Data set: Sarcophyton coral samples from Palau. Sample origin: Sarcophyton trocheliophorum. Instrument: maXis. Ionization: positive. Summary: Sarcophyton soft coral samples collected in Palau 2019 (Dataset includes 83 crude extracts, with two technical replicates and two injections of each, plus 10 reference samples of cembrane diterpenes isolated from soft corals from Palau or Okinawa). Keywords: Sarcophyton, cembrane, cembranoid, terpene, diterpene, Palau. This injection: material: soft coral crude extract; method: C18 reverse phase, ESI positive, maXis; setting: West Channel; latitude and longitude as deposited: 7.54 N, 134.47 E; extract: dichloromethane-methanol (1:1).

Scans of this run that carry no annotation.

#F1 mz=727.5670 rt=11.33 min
319.177 (85%);
320.179 (18%);
349.189 (16%);
685.435 (27%);
686.442 (16%);
724.578 (8%);
725.577 (5%);
727.569 (100%)

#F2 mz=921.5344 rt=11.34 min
551.263 (18%);
552.265 (12%);
625.222 (100%);
626.225 (45%);
627.219 (37%);
628.224 (11%);
642.224 (12%);
643.231 (70%);
644.236 (24%);
645.232 (25%);
646.231 (9%);
903.523 (11%);
918.582 (9%);
921.536 (19%)

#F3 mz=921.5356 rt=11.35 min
551.265 (8%);
552.265 (7%);
593.196 (8%);
625.222 (100%);
626.225 (33%);
627.220 (36%);
628.224 (9%);
642.223 (11%);
643.232 (52%);
644.235 (19%);
645.231 (21%);
903.522 (12%);
904.528 (6%);
921.532 (17%)

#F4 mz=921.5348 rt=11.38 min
583.212 (5%);
593.198 (8%);
625.222 (100%);
626.224 (39%);
627.220 (38%);
628.221 (12%);
642.227 (10%);
643.232 (39%);
644.234 (18%);
645.231 (14%);
903.528 (11%);
904.530 (8%);
905.528 (5%);
921.535 (10%)

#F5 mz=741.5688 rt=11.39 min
349.189 (4%);
469.308 (11%);
470.316 (5%);
471.326 (74%);
472.329 (16%);
685.470 (3%);
739.586 (3%);
741.567 (100%)

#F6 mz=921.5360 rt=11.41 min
621.270 (27%);
622.273 (17%);
625.222 (100%);
626.226 (31%);
627.220 (35%);
628.218 (10%);
639.278 (13%);
640.290 (9%);
642.227 (12%);
643.233 (35%);
644.233 (18%);
645.232 (16%);
903.522 (9%);
918.583 (13%)

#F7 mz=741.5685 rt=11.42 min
331.253 (5%);
332.251 (5%);
339.279 (4%);
349.190 (7%);
469.315 (10%);
471.325 (63%);
472.329 (14%);
571.438 (3%);
572.430 (3%);
675.588 (4%);
685.470 (8%);
738.547 (3%);
739.587 (10%);
741.566 (100%)

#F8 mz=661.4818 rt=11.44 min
293.123 (100%);
294.129 (13%);
661.481 (63%)

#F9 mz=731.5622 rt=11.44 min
349.189 (87%);
350.193 (17%);
428.369 (4%);
729.597 (7%);
731.560 (100%)

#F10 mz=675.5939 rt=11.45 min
179.121 (9%);
293.127 (7%);
303.253 (13%);
331.254 (100%);
332.257 (21%);
349.262 (10%);
359.290 (6%);
405.293 (5%);
406.294 (5%);
407.307 (14%);
422.302 (7%);
614.547 (5%);
673.483 (9%);
675.595 (63%)

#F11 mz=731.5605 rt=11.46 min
349.190 (100%);
350.192 (19%);
729.604 (8%);
731.560 (98%)

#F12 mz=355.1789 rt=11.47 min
90.942 (6%);
124.055 (6%);
148.962 (5%);
181.061 (6%);
289.110 (5%);
311.331 (6%);
353.165 (14%);
355.178 (100%)

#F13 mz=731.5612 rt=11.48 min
349.189 (98%);
350.192 (23%);
728.586 (4%);
729.607 (13%);
731.560 (100%)

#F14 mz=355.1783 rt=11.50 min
329.195 (5%);
353.157 (10%);
355.178 (100%)

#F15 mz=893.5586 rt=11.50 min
539.240 (100%);
540.244 (34%);
541.247 (5%);
614.248 (4%);
615.255 (21%);
616.264 (8%);
893.561 (37%)

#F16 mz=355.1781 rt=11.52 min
109.036 (6%);
286.970 (6%);
310.340 (5%);
353.132 (5%);
353.160 (10%);
353.191 (7%);
355.176 (100%)

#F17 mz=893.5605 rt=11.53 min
539.238 (100%);
540.242 (38%);
541.243 (7%);
615.256 (22%);
616.257 (7%);
893.565 (22%)

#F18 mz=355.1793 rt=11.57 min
230.126 (6%);
244.014 (5%);
353.158 (4%);
353.192 (11%);
355.179 (100%)

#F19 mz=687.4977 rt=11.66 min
293.123 (100%);
294.123 (12%);
685.438 (52%);
685.566 (5%);
687.498 (61%)

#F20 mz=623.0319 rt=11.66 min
99.010 (8%);
289.931 (10%);
331.944 (9%);
351.950 (8%);
393.963 (11%);
413.974 (15%);
415.960 (9%);
455.980 (18%);
475.992 (14%);
477.987 (35%);
540.004 (100%);
541.006 (7%);
558.017 (32%);
623.030 (94%)

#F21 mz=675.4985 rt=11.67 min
293.123 (100%);
294.126 (12%);
675.497 (70%)

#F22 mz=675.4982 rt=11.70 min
293.123 (100%);
294.126 (15%);
675.498 (75%)

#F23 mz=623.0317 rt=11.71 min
289.928 (9%);
331.941 (10%);
351.953 (8%);
393.965 (16%);
413.961 (8%);
415.966 (10%);
455.981 (11%);
457.977 (7%);
475.989 (21%);
477.986 (38%);
478.975 (7%);
540.003 (86%);
558.014 (22%);
623.032 (100%)

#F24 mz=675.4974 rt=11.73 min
293.123 (100%);
294.126 (18%);
422.298 (5%);
675.497 (82%)

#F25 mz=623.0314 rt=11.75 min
99.011 (9%);
331.946 (6%);
351.953 (7%);
393.964 (24%);
413.975 (13%);
415.969 (9%);
455.980 (20%);
475.991 (15%);
477.986 (21%);
540.003 (82%);
541.002 (10%);
558.014 (31%);
559.020 (8%);
623.033 (100%)

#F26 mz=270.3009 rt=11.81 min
93.039 (3%);
100.044 (3%);
102.095 (7%);
105.040 (3%);
107.057 (3%);
121.072 (3%);
157.077 (4%);
184.185 (4%);
186.201 (44%);
187.207 (6%);
204.042 (3%);
226.235 (17%);
227.243 (4%);
270.300 (100%)

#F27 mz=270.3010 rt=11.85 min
81.034 (2%);
83.050 (3%);
91.020 (2%);
93.036 (2%);
95.053 (6%);
109.070 (2%);
119.054 (4%);
121.073 (2%);
142.132 (2%);
184.187 (2%);
186.200 (27%);
187.202 (5%);
226.235 (19%);
270.300 (100%)

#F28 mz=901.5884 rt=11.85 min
531.237 (14%);
559.235 (12%);
563.264 (14%);
564.265 (7%);
591.259 (100%);
592.261 (41%);
593.264 (10%);
622.279 (15%);
623.286 (44%);
624.290 (15%);
625.292 (7%);
869.563 (15%);
870.563 (14%);
901.588 (39%)

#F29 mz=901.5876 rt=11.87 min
531.237 (11%);
559.230 (9%);
563.265 (12%);
564.271 (5%);
591.259 (100%);
592.264 (40%);
593.264 (6%);
622.276 (9%);
623.286 (46%);
624.288 (12%);
625.289 (5%);
869.560 (12%);
870.570 (10%);
901.589 (37%)

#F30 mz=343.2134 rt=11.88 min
204.966 (6%);
205.987 (9%);
226.196 (6%);
341.200 (42%);
343.213 (100%)

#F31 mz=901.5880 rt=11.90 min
531.233 (11%);
559.235 (7%);
563.266 (17%);
564.272 (6%);
591.260 (100%);
592.264 (43%);
593.263 (13%);
622.281 (10%);
623.287 (53%);
624.286 (19%);
869.565 (15%);
870.568 (10%);
871.565 (5%);
901.590 (37%)

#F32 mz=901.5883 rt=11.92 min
531.237 (9%);
559.230 (9%);
563.265 (14%);
564.266 (7%);
591.259 (100%);
592.262 (41%);
593.267 (8%);
622.279 (14%);
623.285 (48%);
624.290 (23%);
625.290 (6%);
869.560 (19%);
870.562 (9%);
901.587 (43%)

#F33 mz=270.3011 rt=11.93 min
107.054 (4%);
114.099 (3%);
123.086 (2%);
133.074 (6%);
145.075 (3%);
184.189 (2%);
186.200 (26%);
187.199 (3%);
189.142 (2%);
201.139 (3%);
226.234 (19%);
230.120 (3%);
268.248 (4%);
270.301 (100%)

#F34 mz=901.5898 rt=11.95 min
531.235 (14%);
532.236 (5%);
559.233 (8%);
563.265 (20%);
564.265 (7%);
591.259 (100%);
592.264 (41%);
593.269 (9%);
622.281 (15%);
623.286 (51%);
624.290 (18%);
869.558 (12%);
870.562 (9%);
901.588 (42%)

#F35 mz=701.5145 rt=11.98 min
293.124 (88%);
294.126 (14%);
359.287 (8%);
699.536 (6%);
701.513 (100%)

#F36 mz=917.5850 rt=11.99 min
552.273 (14%);
553.275 (12%);
579.261 (31%);
580.265 (15%);
607.252 (17%);
625.223 (34%);
626.218 (10%);
639.282 (64%);
640.289 (21%);
643.226 (15%);
645.269 (12%);
885.557 (28%);
886.564 (16%);
917.585 (100%)

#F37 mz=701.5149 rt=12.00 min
293.123 (87%);
294.126 (14%);
359.288 (5%);
701.514 (100%)

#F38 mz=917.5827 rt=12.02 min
565.239 (16%);
579.260 (38%);
580.268 (13%);
607.258 (19%);
608.254 (11%);
625.220 (50%);
626.226 (16%);
639.281 (72%);
640.288 (25%);
643.234 (11%);
645.266 (12%);
885.557 (24%);
886.565 (18%);
917.583 (100%)

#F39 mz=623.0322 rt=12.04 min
226.930 (5%);
291.927 (5%);
329.945 (5%);
331.940 (9%);
393.961 (16%);
413.973 (9%);
415.969 (11%);
455.980 (15%);
475.990 (18%);
477.985 (31%);
540.005 (81%);
541.008 (11%);
558.014 (27%);
623.033 (100%)

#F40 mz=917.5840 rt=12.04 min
565.240 (13%);
579.263 (35%);
580.262 (16%);
607.256 (20%);
608.260 (10%);
625.222 (44%);
639.283 (78%);
640.283 (35%);
643.231 (20%);
799.555 (12%);
885.561 (22%);
886.560 (13%);
903.524 (11%);
917.583 (100%)

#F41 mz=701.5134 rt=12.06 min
293.123 (100%);
294.126 (15%);
701.513 (86%)

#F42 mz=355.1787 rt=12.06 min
209.058 (7%);
217.029 (6%);
294.071 (5%);
353.138 (6%);
353.165 (13%);
355.179 (100%)

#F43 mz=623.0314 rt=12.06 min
331.940 (8%);
393.965 (17%);
413.968 (9%);
415.963 (10%);
455.983 (13%);
457.982 (9%);
475.988 (21%);
477.985 (25%);
478.982 (7%);
540.005 (89%);
541.009 (9%);
558.012 (28%);
621.415 (7%);
623.032 (100%)

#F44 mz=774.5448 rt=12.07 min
120.936 (32%);
163.985 (56%);
184.054 (11%);
226.932 (10%);
307.287 (20%);
463.217 (17%);
611.539 (13%);
633.522 (28%);
634.527 (14%);
707.598 (17%);
731.502 (84%);
732.505 (47%);
772.571 (100%);
774.546 (59%)

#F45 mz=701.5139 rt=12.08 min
293.123 (100%);
294.126 (15%);
359.285 (7%);
701.513 (84%)

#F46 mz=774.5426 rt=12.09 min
120.937 (31%);
163.984 (72%);
184.051 (22%);
307.288 (29%);
463.219 (17%);
611.540 (16%);
633.520 (30%);
634.526 (20%);
651.536 (13%);
731.502 (98%);
732.506 (40%);
733.510 (13%);
772.573 (94%);
774.546 (100%)

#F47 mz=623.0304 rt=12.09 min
289.929 (7%);
331.943 (6%);
351.951 (7%);
393.961 (20%);
413.969 (13%);
415.970 (6%);
455.981 (13%);
457.981 (6%);
475.989 (20%);
477.984 (28%);
540.003 (80%);
541.000 (9%);
558.016 (27%);
623.031 (100%)

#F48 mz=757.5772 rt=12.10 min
129.974 (4%);
184.053 (4%);
349.189 (84%);
350.193 (16%);
351.195 (7%);
737.603 (4%);
755.451 (3%);
755.613 (13%);
757.576 (100%)

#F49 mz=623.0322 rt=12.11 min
289.930 (7%);
331.944 (9%);
351.947 (5%);
393.963 (17%);
413.969 (12%);
415.966 (10%);
455.983 (10%);
475.991 (20%);
477.986 (32%);
478.985 (5%);
540.004 (80%);
541.006 (10%);
558.014 (24%);
623.030 (100%)

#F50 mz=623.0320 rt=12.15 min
289.931 (5%);
331.942 (7%);
351.953 (7%);
353.947 (5%);
393.964 (18%);
413.969 (15%);
415.963 (10%);
455.983 (13%);
475.987 (17%);
477.985 (31%);
540.005 (84%);
541.008 (9%);
558.017 (25%);
623.031 (100%)

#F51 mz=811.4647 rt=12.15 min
184.051 (3%);
196.053 (2%);
270.970 (2%);
403.272 (1%);
555.219 (11%);
556.225 (2%);
583.252 (13%);
584.256 (3%);
685.463 (2%);
743.617 (1%);
809.440 (2%);
809.557 (1%);
809.655 (1%);
811.466 (100%)

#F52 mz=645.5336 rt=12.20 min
262.238 (52%);
263.243 (8%);
264.254 (82%);
265.256 (19%);
280.250 (52%);
281.252 (9%);
500.480 (74%);
501.484 (24%);
502.493 (100%);
503.498 (43%);
518.490 (66%);
519.494 (29%);
520.505 (100%);
521.508 (38%)

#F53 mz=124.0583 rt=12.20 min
77.001 (2%);
79.018 (1%);
83.025 (22%);
84.024 (2%);
96.036 (2%);
106.033 (4%);
107.030 (13%);
108.037 (2%);
122.059 (4%);
124.059 (100%)

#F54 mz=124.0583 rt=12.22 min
65.996 (3%);
79.021 (3%);
80.013 (5%);
83.025 (30%);
106.126 (3%);
107.030 (9%);
116.943 (4%);
122.066 (6%);
124.059 (100%)

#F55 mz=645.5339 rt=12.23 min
262.238 (47%);
263.243 (10%);
264.254 (68%);
265.256 (14%);
280.250 (45%);
281.252 (8%);
500.479 (74%);
501.484 (27%);
502.494 (96%);
503.499 (33%);
518.490 (75%);
519.495 (26%);
520.505 (100%);
521.509 (37%)

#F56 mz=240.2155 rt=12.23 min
69.032 (10%);
83.050 (6%);
84.045 (6%);
95.052 (5%);
97.069 (10%);
100.077 (10%);
109.070 (8%);
114.097 (9%);
126.100 (6%);
128.114 (5%);
156.150 (5%);
198.201 (100%);
199.206 (9%);
240.215 (13%)

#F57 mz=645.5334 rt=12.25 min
262.238 (55%);
263.239 (10%);
264.253 (79%);
265.255 (14%);
280.250 (42%);
500.479 (73%);
501.482 (33%);
502.495 (85%);
503.499 (33%);
518.490 (76%);
519.492 (26%);
520.506 (100%);
521.508 (32%);
522.514 (9%)

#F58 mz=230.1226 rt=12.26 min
107.029 (30%);
116.922 (7%);
118.938 (39%);
119.944 (11%);
120.936 (12%);
124.058 (49%);
128.936 (15%);
129.941 (6%);
148.061 (26%);
149.056 (17%);
150.932 (8%);
172.066 (8%);
189.093 (10%);
230.122 (100%)

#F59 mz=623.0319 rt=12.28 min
289.930 (5%);
331.942 (7%);
351.951 (5%);
393.964 (15%);
413.973 (8%);
415.968 (9%);
455.982 (14%);
457.978 (4%);
475.990 (15%);
477.985 (29%);
540.004 (75%);
541.007 (9%);
558.016 (23%);
623.032 (100%)

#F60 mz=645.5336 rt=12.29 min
262.238 (54%);
263.241 (13%);
264.255 (67%);
265.256 (13%);
280.249 (50%);
500.479 (81%);
501.481 (29%);
502.494 (100%);
503.497 (31%);
518.490 (86%);
519.493 (31%);
520.506 (93%);
521.508 (38%);
522.515 (8%)
